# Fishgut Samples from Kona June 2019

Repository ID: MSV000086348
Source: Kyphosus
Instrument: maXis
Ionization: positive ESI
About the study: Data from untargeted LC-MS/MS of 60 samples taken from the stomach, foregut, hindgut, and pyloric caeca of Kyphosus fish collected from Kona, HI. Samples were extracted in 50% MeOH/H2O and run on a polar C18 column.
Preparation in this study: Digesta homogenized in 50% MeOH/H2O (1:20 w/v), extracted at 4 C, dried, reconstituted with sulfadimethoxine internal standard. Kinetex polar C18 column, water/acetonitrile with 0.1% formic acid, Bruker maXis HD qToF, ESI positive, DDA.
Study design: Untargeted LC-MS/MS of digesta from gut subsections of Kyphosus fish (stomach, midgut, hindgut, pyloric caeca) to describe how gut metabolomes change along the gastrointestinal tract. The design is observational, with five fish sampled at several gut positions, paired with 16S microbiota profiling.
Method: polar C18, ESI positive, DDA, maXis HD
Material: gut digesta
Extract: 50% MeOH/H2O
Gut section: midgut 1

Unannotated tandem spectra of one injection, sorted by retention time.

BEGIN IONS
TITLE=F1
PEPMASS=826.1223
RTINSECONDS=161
188.0703 37
189.0732 6
205.0985 14
540.0109 2
622.0288 100
623.0347 13
624.0283 3
END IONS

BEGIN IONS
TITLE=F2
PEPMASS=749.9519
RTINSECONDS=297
126.0222 5
161.1328 2
175.1484 3
201.1643 5
208.0641 5
215.1800 4
288.1272 2
302.1426 2
321.2578 3
339.2688 10
340.2724 3
464.2832 100
465.2865 30
466.2849 8
467.2842 2
482.2932 3
END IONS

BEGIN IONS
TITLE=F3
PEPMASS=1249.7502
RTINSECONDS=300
462.2684 2
464.2833 100
465.2865 26
466.2841 7
482.2937 13
483.2960 4
500.3025 5
999.5999 13
1000.6012 6
1001.6038 4
END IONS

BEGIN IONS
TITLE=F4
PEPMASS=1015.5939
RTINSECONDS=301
319.2421 2
337.2533 15
338.2561 4
462.2677 100
463.2711 29
464.2815 38
465.2847 10
466.2815 3
480.2778 40
481.2817 13
482.2890 6
486.2652 5
498.2883 26
499.2906 8
500.2924 2
504.2742 3
516.2988 11
517.3010 3
522.2851 11
523.2894 4
538.2812 6
END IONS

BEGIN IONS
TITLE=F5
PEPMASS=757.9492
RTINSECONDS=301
126.0239 8
127.0237 3
135.1158 3
147.1153 4
148.0037 11
175.1461 5
185.1337 4
201.1642 8
208.0653 7
215.1792 4
302.1462 4
314.1425 3
319.2424 3
321.2565 5
322.2646 3
337.2538 9
339.2679 14
355.2625 4
450.2645 6
462.2685 38
463.2707 9
464.2832 100
465.2853 21
466.2802 11
480.2783 14
481.2851 8
482.2889 6
483.3000 3
486.2660 19
487.2724 3
498.2851 4
504.2787 4
522.2835 13
544.2637 3
END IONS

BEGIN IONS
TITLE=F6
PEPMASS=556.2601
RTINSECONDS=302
126.0219 8
184.0792 6
245.0472 10
259.1678 6
281.1023 7
301.2151 8
303.2277 6
337.2575 5
339.2653 7
385.2793 7
415.2852 10
447.2612 10
464.2882 12
473.3271 6
475.3400 57
476.3475 16
480.2838 7
502.1800 6
502.2278 7
516.1923 12
518.2137 26
519.2068 10
520.2444 8
536.2356 17
537.2322 6
538.2484 31
538.3701 66
538.7711 6
539.2573 8
539.3790 35
540.2507 9
554.2452 100
554.3181 11
556.2584 28
END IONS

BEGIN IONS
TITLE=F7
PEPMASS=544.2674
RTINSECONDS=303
161.1320 3
162.1143 3
165.0881 5
170.0466 5
211.1462 3
245.0495 4
321.2614 2
325.1387 2
408.2903 3
409.2949 4
415.3245 2
490.2660 5
524.2384 4
526.2523 2
541.2410 3
542.2512 48
544.2686 100
END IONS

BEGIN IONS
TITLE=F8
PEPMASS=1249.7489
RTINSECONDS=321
464.2836 100
465.2870 29
466.2849 8
482.2937 34
483.2971 10
484.2948 3
500.3038 12
501.3075 3
999.6003 14
1000.6020 8
1001.6039 4
END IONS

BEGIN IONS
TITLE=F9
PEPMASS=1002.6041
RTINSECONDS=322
339.2691 2
464.2835 100
465.2868 32
466.2847 9
482.2937 15
483.2971 5
500.3040 3
END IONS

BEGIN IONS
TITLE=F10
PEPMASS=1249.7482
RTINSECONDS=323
464.2834 100
465.2868 30
466.2847 8
482.2935 32
483.2968 10
484.2947 3
500.3035 11
501.3065 3
999.5987 14
1000.6036 7
1001.6038 4
END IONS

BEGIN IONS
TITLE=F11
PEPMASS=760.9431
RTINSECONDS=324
126.0230 3
148.0045 11
201.1649 4
321.2593 2
339.2684 5
340.2728 2
464.2837 100
465.2853 30
466.2830 10
467.2841 3
482.2950 7
483.2979 3
486.2659 49
487.2678 13
488.2634 4
504.2752 32
505.2785 10
506.2721 3
522.2857 45
523.2890 15
524.2880 5
END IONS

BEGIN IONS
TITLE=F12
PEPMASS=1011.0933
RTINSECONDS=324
339.2682 2
464.2834 100
465.2871 31
466.2830 9
467.2855 2
482.2937 22
483.2951 6
484.2964 2
486.2644 15
487.2675 4
500.3035 5
504.2759 20
505.2801 7
506.2767 2
522.2856 75
523.2886 22
524.2885 7
999.6014 3
END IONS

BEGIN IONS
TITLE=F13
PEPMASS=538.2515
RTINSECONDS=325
109.1009 1
147.1158 1
155.0683 1
171.1172 1
502.2336 7
503.2356 3
504.2240 1
520.2427 17
521.2448 7
522.2404 2
536.2319 1
538.2509 100
END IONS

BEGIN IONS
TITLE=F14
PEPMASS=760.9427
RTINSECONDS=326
148.0034 10
175.1478 3
201.1632 4
208.0645 5
215.1802 3
302.1439 2
321.2570 2
339.2706 8
464.2840 100
465.2863 31
466.2817 9
467.2916 2
482.2930 6
483.2970 4
486.2652 46
487.2672 13
488.2609 3
504.2748 28
505.2778 9
506.2751 2
522.2858 38
523.2877 12
524.2856 4
END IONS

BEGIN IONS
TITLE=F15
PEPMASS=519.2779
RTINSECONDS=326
126.0208 6
148.0041 100
175.1495 3
189.1643 2
201.1655 6
202.1673 2
208.0642 4
215.1810 4
321.2580 4
339.2689 7
340.2734 2
361.2510 6
385.3098 8
464.2840 25
465.2810 9
466.2857 2
486.2656 96
487.2675 15
502.2293 19
503.2344 6
504.2304 2
504.2744 15
505.2757 2
END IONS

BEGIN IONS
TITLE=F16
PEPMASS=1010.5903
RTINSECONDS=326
464.2836 100
465.2870 29
466.2838 9
482.2940 21
483.2979 5
484.2898 2
486.2645 15
487.2676 4
500.3042 5
504.2766 16
505.2802 5
520.2691 2
522.2864 61
523.2897 20
524.2903 6
999.6011 2
1000.5963 3
END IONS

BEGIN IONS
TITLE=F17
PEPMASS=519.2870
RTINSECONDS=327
126.0222 3
133.1011 3
145.1014 2
148.0043 100
149.0070 3
159.1180 5
161.1324 3
189.1639 2
201.1636 6
208.0653 2
213.1643 4
215.1812 6
227.1798 4
241.1950 3
255.2128 2
321.2572 3
339.2672 5
361.2513 6
367.3005 5
385.3099 44
386.3142 14
395.2511 2
464.2827 19
465.2705 17
466.2738 7
467.2656 2
486.2649 89
487.2690 16
502.2296 12
503.2339 4
504.2739 12
505.2827 2
END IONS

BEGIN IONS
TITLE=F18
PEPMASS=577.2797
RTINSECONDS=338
142.9385 8
148.0038 5
193.0222 2
265.0432 4
267.0582 3
315.1587 1
420.3125 1
457.3287 4
505.3109 1
524.2769 1
526.3018 5
527.2957 2
538.2523 3
544.3110 3
556.2585 2
562.3096 2
563.3323 1
574.2512 1
575.2571 3
575.3287 1
577.2783 100
END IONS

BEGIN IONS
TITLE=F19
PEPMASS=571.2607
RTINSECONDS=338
157.0992 2
381.3137 2
457.3262 2
475.3406 5
476.3418 4
491.3193 2
492.3190 2
535.2415 3
553.2535 13
554.2545 7
555.2604 2
571.2615 100
END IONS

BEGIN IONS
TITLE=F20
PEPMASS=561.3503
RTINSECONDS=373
109.1018 1
130.0853 1
142.9395 3
148.0036 2
193.0205 4
265.0422 7
266.0428 1
267.0573 6
504.2458 4
505.2493 1
522.2561 11
523.2566 2
526.2968 4
527.3022 1
528.3101 1
540.2659 13
541.2653 2
542.2703 1
544.3019 1
559.2681 1
561.3492 100
END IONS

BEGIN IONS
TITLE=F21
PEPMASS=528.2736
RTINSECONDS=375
245.0463 1
526.2566 14
528.2731 100
END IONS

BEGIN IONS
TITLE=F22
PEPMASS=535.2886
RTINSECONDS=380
365.3199 8
383.3323 8
384.3285 2
401.3420 4
439.3192 2
441.3350 42
457.3305 6
459.3446 92
460.3467 5
463.2900 8
464.2899 3
477.3549 5
535.2872 100
END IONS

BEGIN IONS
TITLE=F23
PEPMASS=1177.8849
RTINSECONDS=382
339.2683 3
357.2794 100
358.2827 26
359.2849 3
375.2898 11
376.2936 3
END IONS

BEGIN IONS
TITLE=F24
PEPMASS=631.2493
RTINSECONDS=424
104.9918 9
116.9929 6
148.9799 4
221.0029 36
455.2190 100
456.2231 26
559.2255 5
631.2476 41
END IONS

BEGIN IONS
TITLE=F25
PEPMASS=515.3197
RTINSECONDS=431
264.2740 4
327.2908 15
328.2924 4
515.3204 100
END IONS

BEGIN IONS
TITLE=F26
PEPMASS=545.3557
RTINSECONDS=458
111.0441 4
127.0387 2
139.0400 2
156.0372 2
193.0206 5
195.0007 3
207.9989 4
251.0251 3
265.0414 10
266.0484 3
267.0584 6
269.0364 8
341.3071 8
365.2706 10
366.2716 24
367.2730 6
368.2783 2
443.2586 3
461.2635 12
471.3144 2
487.2806 1
545.3552 100
END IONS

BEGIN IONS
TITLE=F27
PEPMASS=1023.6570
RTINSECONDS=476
252.2719 6
264.2694 75
265.2752 15
272.0770 5
272.2575 9
282.2806 20
290.0888 31
385.2707 7
506.4893 28
518.4907 61
519.4960 28
520.5115 6
521.5288 6
536.5019 100
537.5051 42
538.5203 10
698.5657 10
699.5570 10
788.5597 6
1005.6448 6
1006.6600 9
END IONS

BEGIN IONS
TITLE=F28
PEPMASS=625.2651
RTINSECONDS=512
331.9537 2
393.9691 3
413.9771 2
415.9732 2
455.9864 3
465.2283 2
466.2366 3
475.9963 4
477.9897 6
493.2621 2
494.2672 2
521.2534 4
522.2604 3
538.2571 12
539.2613 5
540.0056 13
541.0072 3
558.0167 5
565.2444 9
566.2480 5
581.2748 3
607.2583 3
622.0287 100
623.0315 25
625.2645 25
END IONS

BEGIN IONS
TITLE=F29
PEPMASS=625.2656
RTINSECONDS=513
393.9690 3
415.9719 3
455.9898 3
466.2347 2
475.9915 3
477.9884 4
521.2556 2
538.2578 8
539.2610 3
540.0049 13
558.0147 3
565.2452 5
566.2499 3
622.0286 100
623.0322 27
625.2647 15
END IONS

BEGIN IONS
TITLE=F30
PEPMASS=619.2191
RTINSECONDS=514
285.9533 4
287.9445 4
289.9412 6
291.9411 5
329.9563 4
331.9522 7
351.9624 7
354.9413 4
393.9713 25
413.9794 11
415.9702 9
455.9878 18
457.9815 6
471.2133 4
472.2256 22
473.2281 8
474.2383 10
475.2424 6
475.9910 20
477.9895 37
488.2208 12
489.2305 4
497.2001 5
498.1993 5
499.2096 4
500.2197 5
532.2121 25
533.2114 10
534.2248 10
540.0070 100
541.0071 8
558.0160 27
559.0177 5
559.2004 4
602.0276 4
619.2216 16
END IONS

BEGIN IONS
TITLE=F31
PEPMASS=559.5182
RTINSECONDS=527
123.1178 4
301.2102 23
302.2149 3
420.3842 3
486.4309 10
487.4319 4
501.3335 4
559.5168 100
END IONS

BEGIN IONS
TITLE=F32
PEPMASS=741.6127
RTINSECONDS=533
116.0703 7
184.0737 84
185.0771 5
336.3246 2
380.3161 42
381.3175 12
439.3904 9
440.3951 3
741.6138 100
END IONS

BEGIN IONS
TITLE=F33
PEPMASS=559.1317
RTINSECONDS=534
123.1166 7
301.0636 3
357.0655 4
420.3954 3
486.4297 8
488.4450 3
559.1325 100
END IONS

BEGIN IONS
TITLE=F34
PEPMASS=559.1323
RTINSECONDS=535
123.1167 4
124.1218 3
184.8917 3
287.0085 4
299.0645 4
301.0594 3
357.0648 2
486.4355 3
488.4485 2
559.1329 100
END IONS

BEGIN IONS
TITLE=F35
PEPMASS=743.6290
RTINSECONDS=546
116.0710 7
184.0740 100
185.0762 7
196.0753 2
265.2517 3
380.3159 40
381.3224 16
398.3281 2
439.3919 8
440.3859 2
741.6150 23
743.6299 100
END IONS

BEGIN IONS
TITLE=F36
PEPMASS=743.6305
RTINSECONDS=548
116.0701 7
125.0008 2
184.0737 100
185.0749 5
265.2575 4
380.3176 40
381.3186 10
398.3241 2
439.3928 12
440.3950 4
741.6187 16
743.6293 98
END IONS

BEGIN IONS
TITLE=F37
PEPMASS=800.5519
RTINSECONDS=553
86.0975 3
124.9999 2
146.9827 12
184.0741 100
185.0771 7
196.0723 3
239.2369 3
249.2281 2
252.2679 2
264.2719 7
265.2162 3
265.2687 3
275.1987 3
283.0209 4
284.2568 2
310.2450 2
313.2791 3
328.2460 3
540.4765 4
541.4742 3
599.5020 4
602.5805 7
603.5901 2
620.6008 4
621.4876 16
622.4872 9
624.5179 15
625.5240 7
741.5160 2
745.4781 16
746.4755 4
751.9774 3
785.5195 2
797.5820 2
798.6020 4
800.5496 72
END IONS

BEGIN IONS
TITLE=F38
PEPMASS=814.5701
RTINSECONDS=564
86.0964 3
146.9817 6
184.0740 100
185.0772 18
186.0797 10
196.0728 5
264.2694 5
591.4990 7
627.5368 3
628.5474 3
631.5066 9
632.5134 3
755.4958 18
756.5035 10
757.5024 4
769.5231 5
810.5916 3
811.5955 5
814.5704 27
END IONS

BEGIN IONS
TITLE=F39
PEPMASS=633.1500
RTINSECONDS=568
223.0675 2
264.2657 2
300.0630 2
301.0640 3
355.0757 2
356.0699 3
357.0699 6
359.0683 2
361.0244 2
431.0844 2
631.4781 2
633.1512 100
END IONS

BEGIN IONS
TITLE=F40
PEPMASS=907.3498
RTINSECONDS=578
305.9794 3
306.9843 1
515.1955 1
904.4821 1
905.4846 1
907.3514 100
END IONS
